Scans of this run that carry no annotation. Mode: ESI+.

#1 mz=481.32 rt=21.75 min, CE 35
|Product m/z|RelativeIntensity|
|---:|---:|
|445.18|100|
|371.28|87|
|463.26|26|
|303.25|19|
|427.27|15|

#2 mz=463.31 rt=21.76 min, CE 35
|Product m/z|RelativeIntensity|
|---:|---:|
|427.21|100|
|301.29|62|
|445.22|42|
|409.28|40|
|303.26|7|
|329.21|5|

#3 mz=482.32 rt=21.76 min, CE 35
|Product m/z|RelativeIntensity|
|---:|---:|
|446.22|100|
|372.21|79|
|464.26|27|
|428.13|21|
|371.16|19|
|303.19|14|
|304.16|9|
|454.20|9|
|319.26|7|
|455.99|6|
|202.07|6|
|465.24|5|
|456.72|4|
|435.97|4|

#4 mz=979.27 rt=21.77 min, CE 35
|Product m/z|RelativeIntensity|
|---:|---:|
|950.70|100|
|907.16|94|
|962.97|64|
|935.19|64|
|965.37|41|
|913.81|41|
|634.18|40|
|390.07|24|
|932.86|20|
|319.41|13|
|579.42|12|
|783.49|12|
|805.22|12|

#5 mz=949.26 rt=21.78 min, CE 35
|Product m/z|RelativeIntensity|
|---:|---:|
|933.22|100|
|816.07|65|
|576.65|28|
|913.18|26|
|857.02|24|
|755.32|15|
|690.41|14|
|931.14|9|
|747.25|7|

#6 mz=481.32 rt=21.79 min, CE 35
|Product m/z|RelativeIntensity|
|---:|---:|
|445.17|100|
|371.28|86|
|463.10|31|
|427.23|18|
|303.23|18|

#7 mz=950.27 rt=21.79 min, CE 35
|Product m/z|RelativeIntensity|
|---:|---:|
|804.83|100|
|906.20|55|
|691.59|39|
|901.01|34|
|546.04|30|
|918.08|23|
|932.41|15|
|901.71|10|

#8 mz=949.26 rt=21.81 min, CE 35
|Product m/z|RelativeIntensity|
|---:|---:|
|927.60|100|
|917.42|53|
|905.08|45|
|389.36|44|
|683.22|35|
|773.63|21|
|641.10|17|
|504.96|11|

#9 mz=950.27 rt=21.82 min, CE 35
|Product m/z|RelativeIntensity|
|---:|---:|
|659.48|100|
|900.15|99|
|889.44|58|
|932.35|57|
|598.18|42|
|359.34|37|
|748.21|28|
|313.11|25|
|479.25|24|
|853.44|17|
|561.69|14|
|508.28|12|
|918.21|12|
|855.18|11|
|743.05|11|
|389.17|10|
|788.16|9|
|884.52|5|

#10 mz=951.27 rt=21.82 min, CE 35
|Product m/z|RelativeIntensity|
|---:|---:|
|812.18|100|
|591.47|41|
|461.74|40|
|574.80|40|
|351.26|24|
|625.27|21|
|743.35|21|
|741.08|20|
|683.08|17|
|563.41|15|
|773.88|9|

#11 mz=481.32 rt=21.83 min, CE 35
|Product m/z|RelativeIntensity|
|---:|---:|
|371.27|100|
|445.26|92|
|463.29|29|
|303.26|18|
|427.20|18|
|444.60|9|
|437.09|5|

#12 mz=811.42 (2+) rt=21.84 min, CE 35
|Product m/z|RelativeIntensity|
|---:|---:|
|736.74|100|
|680.23|64|
|737.42|43|
|788.54|21|
|1165.54|20|
|680.99|20|
|722.98|20|
|666.17|17|
|1066.44|10|
|1164.48|8|
|727.78|8|
|1166.52|8|
|793.17|7|
|793.81|7|
|1065.48|6|
|667.02|5|
|1223.48|5|
|1222.49|5|

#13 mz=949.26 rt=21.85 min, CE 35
|Product m/z|RelativeIntensity|
|---:|---:|
|928.66|100|
|927.09|95|
|905.34|71|
|930.75|67|
|771.65|42|
|899.22|40|
|762.40|36|
|917.66|35|
|914.89|29|
|722.73|25|
|469.41|19|
|820.61|13|

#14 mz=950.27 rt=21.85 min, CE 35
|Product m/z|RelativeIntensity|
|---:|---:|
|759.25|100|
|925.92|72|
|552.68|53|
|767.74|51|
|774.00|38|
|276.04|36|
|692.83|35|
|770.27|23|
|360.35|20|
|718.08|14|
|709.88|11|

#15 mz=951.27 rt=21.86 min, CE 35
|Product m/z|RelativeIntensity|
|---:|---:|
|881.33|100|
|600.34|48|
|591.53|47|
|900.89|37|
|789.34|36|
|919.42|32|
|345.18|28|
|380.40|24|
|905.52|22|
|808.45|18|
|637.07|18|
|933.52|17|
|292.62|15|
|521.56|14|

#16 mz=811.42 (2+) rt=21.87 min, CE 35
|Product m/z|RelativeIntensity|
|---:|---:|
|736.73|100|
|680.22|56|
|737.47|34|
|788.41|29|
|1165.49|19|
|723.07|15|
|666.61|15|
|681.03|11|
|728.11|8|
|1164.52|7|
|1066.38|7|
|1166.57|7|
|794.07|6|
|665.89|6|
|793.31|5|
|1222.57|5|
|1065.39|5|

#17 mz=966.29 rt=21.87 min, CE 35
|Product m/z|RelativeIntensity|
|---:|---:|
|800.34|100|
|859.11|84|
|798.66|70|
|934.58|69|
|834.23|67|
|948.09|54|
|369.13|48|
|860.12|43|
|681.63|37|
|520.27|22|
|592.12|17|
|535.91|13|
|628.10|9|

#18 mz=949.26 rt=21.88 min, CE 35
|Product m/z|RelativeIntensity|
|---:|---:|
|900.67|100|
|851.91|48|
|750.67|36|
|462.12|31|
|764.33|30|
|757.17|19|
|730.09|10|
|931.48|6|
|592.49|5|

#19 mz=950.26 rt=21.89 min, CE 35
|Product m/z|RelativeIntensity|
|---:|---:|
|642.40|100|
|574.19|64|
|473.37|40|
|430.31|35|
|852.51|34|
|593.62|31|
|857.20|25|
|448.07|22|

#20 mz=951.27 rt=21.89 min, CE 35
|Product m/z|RelativeIntensity|
|---:|---:|
|876.11|100|
|496.25|77|
|915.63|62|
|455.81|40|
|861.60|36|
|919.25|27|
|782.17|20|
|479.93|20|
|594.42|19|
|933.42|16|
|775.25|13|

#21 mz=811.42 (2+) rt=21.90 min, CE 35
|Product m/z|RelativeIntensity|
|---:|---:|
|736.71|100|
|680.16|55|
|737.34|34|
|788.45|27|
|666.43|23|
|1165.54|21|
|680.86|20|
|722.96|19|
|793.60|12|
|1222.56|11|
|1164.65|10|
|1066.54|8|
|728.00|6|
|1065.61|6|
|1166.49|6|
|738.01|4|

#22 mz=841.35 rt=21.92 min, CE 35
|Product m/z|RelativeIntensity|
|---:|---:|
|684.25|100|
|679.13|97|
|809.30|96|
|647.13|64|
|643.14|40|
|626.20|32|
|652.31|28|
|791.25|21|
|823.20|18|
|522.19|17|
|808.66|16|
|629.11|13|
|464.24|12|
|401.24|10|
|773.23|10|
|490.07|10|
|805.09|8|
|781.12|8|

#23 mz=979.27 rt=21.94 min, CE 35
|Product m/z|RelativeIntensity|
|---:|---:|
|946.61|100|
|942.01|59|
|944.17|38|
|909.22|38|
|870.88|32|
|855.32|14|
|962.18|11|
|961.58|8|
|921.17|4|

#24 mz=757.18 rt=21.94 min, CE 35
|Product m/z|RelativeIntensity|
|---:|---:|
|347.09|100|
|332.09|9|
|389.02|9|

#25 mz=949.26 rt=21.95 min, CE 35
|Product m/z|RelativeIntensity|
|---:|---:|
|783.65|100|
|916.48|93|
|555.09|68|
|787.14|35|
|622.23|35|
|721.96|24|
|843.39|22|
|660.97|20|
|815.25|17|
|930.99|11|
|899.55|11|
|919.33|11|
|739.74|8|
|561.60|7|

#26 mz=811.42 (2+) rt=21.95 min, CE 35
|Product m/z|RelativeIntensity|
|---:|---:|
|737.01|100|
|680.24|42|
|788.46|18|
|722.78|13|
|1165.56|13|
|736.30|12|
|666.63|10|
|680.99|10|
|793.63|8|
|1222.54|8|
|1164.55|7|
|665.98|6|
|1066.47|5|
|728.09|4|

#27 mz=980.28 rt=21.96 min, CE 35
|Product m/z|RelativeIntensity|
|---:|---:|
|931.44|100|
|927.55|94|
|739.23|89|
|654.97|54|
|552.24|44|
|962.38|35|
|524.60|30|
|461.41|24|
|288.07|21|
|604.54|17|
|775.63|14|
|821.61|13|
|963.57|11|

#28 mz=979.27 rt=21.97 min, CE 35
|Product m/z|RelativeIntensity|
|---:|---:|
|965.74|100|
|962.90|94|
|942.59|82|
|913.66|34|
|819.15|32|
|433.23|16|
|961.87|16|
|505.37|11|
|608.28|9|
|520.86|7|
|829.59|7|
|863.82|5|
|665.40|4|

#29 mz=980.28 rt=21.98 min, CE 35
|Product m/z|RelativeIntensity|
|---:|---:|
|966.46|100|
|962.16|34|
|818.16|33|
|948.02|33|
|756.39|30|
|731.31|28|
|741.10|26|
|480.13|25|
|779.91|21|
|560.26|16|
|827.95|16|
|846.31|12|
|864.56|11|
|865.41|11|
|479.10|11|
|922.51|10|
|556.70|10|
|776.30|9|

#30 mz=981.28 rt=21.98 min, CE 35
|Product m/z|RelativeIntensity|
|---:|---:|
|819.20|100|
|531.24|81|
|936.93|73|
|787.48|58|
|674.14|54|
|439.25|49|
|962.69|33|
|480.84|31|
|927.61|27|
|963.40|27|
|656.07|17|
|805.18|15|
|642.49|13|
|701.70|12|
|389.12|12|
|859.80|12|
|951.40|8|

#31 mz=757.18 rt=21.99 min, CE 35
|Product m/z|RelativeIntensity|
|---:|---:|
|347.10|100|
|331.97|12|
|389.03|6|
|491.15|6|

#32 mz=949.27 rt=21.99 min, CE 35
|Product m/z|RelativeIntensity|
|---:|---:|
|722.12|100|
|694.69|99|
|931.36|93|
|922.13|73|
|733.17|58|
|669.26|45|
|650.50|38|
|585.78|32|
|700.16|25|
|879.29|18|
|855.82|17|
|584.07|16|
|792.01|11|

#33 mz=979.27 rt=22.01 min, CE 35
|Product m/z|RelativeIntensity|
|---:|---:|
|881.53|100|
|709.56|93|
|890.19|74|
|785.24|47|

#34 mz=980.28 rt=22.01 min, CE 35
|Product m/z|RelativeIntensity|
|---:|---:|
|339.96|100|
|676.94|81|
|942.97|39|
|473.75|35|
|682.12|34|
|849.93|27|
|472.99|24|
|837.54|23|
|804.24|13|
|653.20|10|
|775.60|9|

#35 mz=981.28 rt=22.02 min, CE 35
|Product m/z|RelativeIntensity|
|---:|---:|
|819.26|100|
|821.06|42|
|481.32|39|
|451.33|34|
|757.12|33|
|340.49|27|
|531.07|26|
|641.36|24|
|717.08|24|
|653.23|23|
|674.14|22|
|859.48|18|
|963.14|18|
|339.15|16|
|836.57|15|
|657.93|14|
|703.63|9|

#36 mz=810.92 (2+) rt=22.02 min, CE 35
|Product m/z|RelativeIntensity|
|---:|---:|
|736.29|100|
|736.93|94|
|680.41|53|
|679.73|51|
|788.14|39|
|1164.49|37|
|722.57|29|
|665.97|22|
|1165.49|17|
|1065.39|17|
|793.14|15|
|1221.49|13|
|1066.49|9|
|994.42|8|
|1222.57|7|
|728.07|7|
|793.86|7|
|671.50|5|

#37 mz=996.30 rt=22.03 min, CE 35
|Product m/z|RelativeIntensity|
|---:|---:|
|958.08|100|
|967.69|49|
|834.24|45|
|946.30|25|
|978.56|19|
|508.39|17|
|593.26|15|
|535.38|11|

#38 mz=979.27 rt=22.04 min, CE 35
|Product m/z|RelativeIntensity|
|---:|---:|
|846.45|100|
|946.71|56|
|654.47|31|

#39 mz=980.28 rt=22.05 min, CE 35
|Product m/z|RelativeIntensity|
|---:|---:|
|963.09|100|
|946.45|57|
|479.28|37|
|347.26|28|
|638.00|24|
|441.54|20|
|340.00|17|
|531.20|11|
|818.20|7|
|947.86|6|
|339.24|6|
|948.64|6|

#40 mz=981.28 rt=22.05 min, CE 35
|Product m/z|RelativeIntensity|
|---:|---:|
|479.99|100|
|388.94|43|
|819.31|43|
|339.12|41|
|523.23|38|
|359.05|34|
|479.16|33|
|962.65|32|
|890.89|31|
|964.39|30|
|800.93|29|
|937.40|29|
|481.21|14|
|953.39|12|
|946.10|10|
|692.81|9|
|936.56|8|
|830.65|8|

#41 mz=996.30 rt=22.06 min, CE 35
|Product m/z|RelativeIntensity|
|---:|---:|
|896.46|100|
|897.71|29|
|748.20|27|
|838.31|26|
|690.31|24|
|508.55|22|

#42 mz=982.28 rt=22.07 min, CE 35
|Product m/z|RelativeIntensity|
|---:|---:|
|942.47|100|
|846.75|81|
|861.55|40|
|660.78|29|
|685.43|22|
|470.75|20|
|869.45|20|
|932.32|19|
|686.06|19|
|478.93|18|
|907.34|16|
|875.30|14|
|624.88|13|
|568.78|12|
|694.21|11|
|489.95|11|
|888.04|9|
|389.23|9|

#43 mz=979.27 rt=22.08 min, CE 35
|Product m/z|RelativeIntensity|
|---:|---:|
|895.93|100|
|817.08|76|
|873.13|56|
|477.10|22|
|945.32|20|
|834.04|12|

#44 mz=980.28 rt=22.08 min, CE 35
|Product m/z|RelativeIntensity|
|---:|---:|
|875.10|100|
|939.82|70|
|892.19|65|
|905.20|64|
|963.39|53|
|948.16|48|
|657.34|42|
|303.28|36|
|818.35|32|
|347.34|27|
|426.11|26|
|640.56|23|
|760.43|20|
|783.04|15|
|441.44|14|
|340.15|11|
|800.57|9|
|745.28|7|

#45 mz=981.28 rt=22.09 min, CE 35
|Product m/z|RelativeIntensity|
|---:|---:|
|818.80|100|
|947.89|91|
|531.18|80|
|963.80|68|
|570.33|61|
|819.55|52|
|949.59|48|
|931.17|44|
|517.15|38|
|799.64|32|
|511.34|30|
|521.39|30|
|323.18|29|
|777.54|25|
|825.77|25|
|944.93|24|
|522.35|15|
|556.56|14|

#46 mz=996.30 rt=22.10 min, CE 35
|Product m/z|RelativeIntensity|
|---:|---:|
|969.07|100|
|849.62|47|
|468.15|45|
|915.00|38|
|589.01|35|
|648.26|28|
|964.34|12|

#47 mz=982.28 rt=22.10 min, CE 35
|Product m/z|RelativeIntensity|
|---:|---:|
|950.10|100|
|657.08|61|
|810.57|53|
|849.74|48|
|964.47|47|
|806.37|37|
|889.56|37|
|472.40|35|
|715.26|28|
|595.13|25|
|667.41|24|
|766.16|23|
|659.14|20|
|838.97|17|
|910.70|16|
|613.55|13|
|553.04|10|
|391.94|7|

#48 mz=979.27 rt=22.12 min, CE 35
|Product m/z|RelativeIntensity|
|---:|---:|
|918.43|100|
|965.81|73|
|863.72|58|
|961.21|58|
|801.39|28|
|962.78|25|
|963.46|24|
|640.99|20|
|650.33|6|

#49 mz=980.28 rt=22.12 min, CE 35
|Product m/z|RelativeIntensity|
|---:|---:|
|963.54|100|
|914.19|39|
|966.74|28|
|948.97|27|
|521.40|15|
|803.86|13|
|345.24|11|
|773.33|10|
|948.18|9|
|656.74|8|
|402.38|6|
|672.80|5|

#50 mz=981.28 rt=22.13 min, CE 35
|Product m/z|RelativeIntensity|
|---:|---:|
|811.39|100|
|963.21|93|
|819.25|91|
|946.87|72|
|615.51|59|
|964.26|55|
|949.29|54|
|841.45|45|
|502.39|34|
|935.44|29|
|805.25|26|
|831.37|19|
|767.70|15|
|576.29|15|
|512.24|13|
|575.53|11|
|655.97|10|
|373.07|7|

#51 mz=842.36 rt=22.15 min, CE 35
|Product m/z|RelativeIntensity|
|---:|---:|
|810.17|100|
|648.19|41|
|685.16|29|
|653.24|27|
|680.23|26|
|627.23|20|
|647.23|10|
|792.28|9|
|652.12|8|
|684.17|8|
|630.11|7|
|679.33|6|
|671.09|6|
|626.12|5|
|491.29|4|
|774.12|4|
|465.25|4|

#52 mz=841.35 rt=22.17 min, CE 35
|Product m/z|RelativeIntensity|
|---:|---:|
|809.14|100|
|647.25|60|
|679.11|35|
|652.14|34|
|684.10|34|
|626.23|24|
|791.26|10|
|629.20|10|
|669.97|9|
|522.18|8|
|643.20|7|
|603.13|7|
|490.24|6|
|464.25|6|
|611.15|5|
|401.17|4|

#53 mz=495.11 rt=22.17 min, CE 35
|Product m/z|RelativeIntensity|
|---:|---:|
|333.04|100|

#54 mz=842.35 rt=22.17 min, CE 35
|Product m/z|RelativeIntensity|
|---:|---:|
|810.18|100|
|648.17|40|
|680.15|25|
|685.17|23|
|653.31|21|
|627.28|18|
|647.37|14|
|792.19|10|
|652.33|9|
|684.27|9|
|679.38|7|
|465.30|5|
|671.19|5|
|523.08|4|
|626.18|4|

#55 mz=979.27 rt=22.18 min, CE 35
|Product m/z|RelativeIntensity|
|---:|---:|
|942.04|100|
|962.03|71|
|918.27|35|
|947.05|21|
|488.08|18|
|943.63|16|
|821.62|15|
|519.37|11|
|491.17|8|
|713.13|7|
|525.54|6|
|589.22|5|
|578.22|5|
|771.15|5|
|638.93|4|

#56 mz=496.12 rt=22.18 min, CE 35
|Product m/z|RelativeIntensity|
|---:|---:|
|334.06|100|
|333.07|38|

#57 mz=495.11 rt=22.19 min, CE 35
|Product m/z|RelativeIntensity|
|---:|---:|
|333.09|100|

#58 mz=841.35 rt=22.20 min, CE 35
|Product m/z|RelativeIntensity|
|---:|---:|
|809.19|100|
|647.16|54|
|652.14|34|
|679.11|32|
|684.13|30|
|626.29|21|
|791.26|11|
|629.20|7|
|490.14|7|
|464.30|7|
|670.00|7|
|522.09|6|
|603.16|6|
|643.20|5|
|611.23|5|

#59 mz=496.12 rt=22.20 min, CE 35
|Product m/z|RelativeIntensity|
|---:|---:|
|334.14|100|
|333.08|33|

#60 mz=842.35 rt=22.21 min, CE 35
|Product m/z|RelativeIntensity|
|---:|---:|
|810.19|100|
|648.20|45|
|685.16|30|
|653.22|28|
|680.19|25|
|627.29|21|
|679.33|12|
|647.30|11|
|809.50|11|
|792.19|10|
|684.21|9|
|652.10|7|
|671.15|7|
|630.25|5|
|626.23|5|
|604.41|5|
|644.19|5|
|774.12|4|

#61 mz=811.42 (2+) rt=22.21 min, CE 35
|Product m/z|RelativeIntensity|
|---:|---:|
|736.93|100|
|680.17|41|
|788.52|19|
|1165.57|17|
|666.37|14|
|680.98|14|
|723.01|11|
|1164.68|8|
|1066.50|6|
|727.99|5|
|794.08|5|
|1222.57|4|
|793.32|4|
|1166.62|4|

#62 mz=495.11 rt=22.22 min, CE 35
|Product m/z|RelativeIntensity|
|---:|---:|
|333.07|100|

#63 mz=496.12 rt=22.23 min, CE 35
|Product m/z|RelativeIntensity|
|---:|---:|
|334.08|100|
|333.08|46|

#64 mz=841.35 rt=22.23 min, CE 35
|Product m/z|RelativeIntensity|
|---:|---:|
|809.16|100|
|647.15|59|
|679.13|34|
|684.10|34|
|652.15|33|
|626.26|25|
|791.19|12|
|629.13|9|
|490.09|8|
|464.27|8|
|522.18|7|
|670.19|7|
|611.33|5|
|603.16|4|
|643.21|4|

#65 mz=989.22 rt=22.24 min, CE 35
|Product m/z|RelativeIntensity|
|---:|---:|
|860.45|100|
|964.21|86|
|957.41|41|
|638.29|26|
|567.06|16|

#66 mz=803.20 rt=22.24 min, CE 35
|Product m/z|RelativeIntensity|
|---:|---:|
|333.11|100|
|309.17|44|
|729.47|27|
|494.78|21|
|318.03|12|
|738.05|9|
|659.02|7|
|556.16|7|
|626.63|6|
|331.49|5|
|354.15|5|
|737.01|5|
|495.44|5|
|428.46|5|
|786.76|4|
|311.55|4|
|728.17|4|
|752.21|4|

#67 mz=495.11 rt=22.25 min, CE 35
|Product m/z|RelativeIntensity|
|---:|---:|
|333.08|100|

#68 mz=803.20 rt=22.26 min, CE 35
|Product m/z|RelativeIntensity|
|---:|---:|
|333.10|100|
|309.09|50|
|495.05|28|
|318.06|23|
|729.39|15|
|308.07|6|

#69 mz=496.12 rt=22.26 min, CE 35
|Product m/z|RelativeIntensity|
|---:|---:|
|334.05|100|
|333.06|40|

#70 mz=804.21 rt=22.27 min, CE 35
|Product m/z|RelativeIntensity|
|---:|---:|
|333.01|100|
|334.14|82|
|729.60|55|
|309.11|41|
|496.24|31|
|786.32|20|
|553.59|19|
|756.62|18|
|319.26|11|
|730.42|11|
|462.46|10|
|722.88|10|
|780.95|9|
|641.24|9|
|713.39|9|
|642.03|8|
|754.69|8|
|679.70|8|

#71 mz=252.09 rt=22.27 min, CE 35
|Product m/z|RelativeIntensity|
|---:|---:|
|206.11|100|
|233.96|98|

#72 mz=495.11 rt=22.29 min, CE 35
|Product m/z|RelativeIntensity|
|---:|---:|
|333.09|100|

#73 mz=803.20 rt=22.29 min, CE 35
|Product m/z|RelativeIntensity|
|---:|---:|
|333.12|100|
|309.14|46|
|495.18|23|
|318.13|12|
|375.22|11|
|729.29|5|
|291.16|5|
|317.27|4|
|459.13|4|

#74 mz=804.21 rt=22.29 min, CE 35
|Product m/z|RelativeIntensity|
|---:|---:|
|334.14|100|
|333.06|91|
|730.14|65|
|496.05|51|
|308.95|42|
|310.26|41|
|780.98|23|
|494.83|23|
|785.62|17|
|786.34|16|
|641.21|16|
|687.31|13|
|470.29|13|
|318.12|12|
|753.01|11|
|677.52|10|
|678.75|10|
|787.73|9|

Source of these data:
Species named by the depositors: Spinacia oleracea
MS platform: LTQ-FT (Thermo Fisher Scientific)
This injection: tissue: leaf; organism: Spinacia oleracea; cultivar: Wasesaradaakari
Study: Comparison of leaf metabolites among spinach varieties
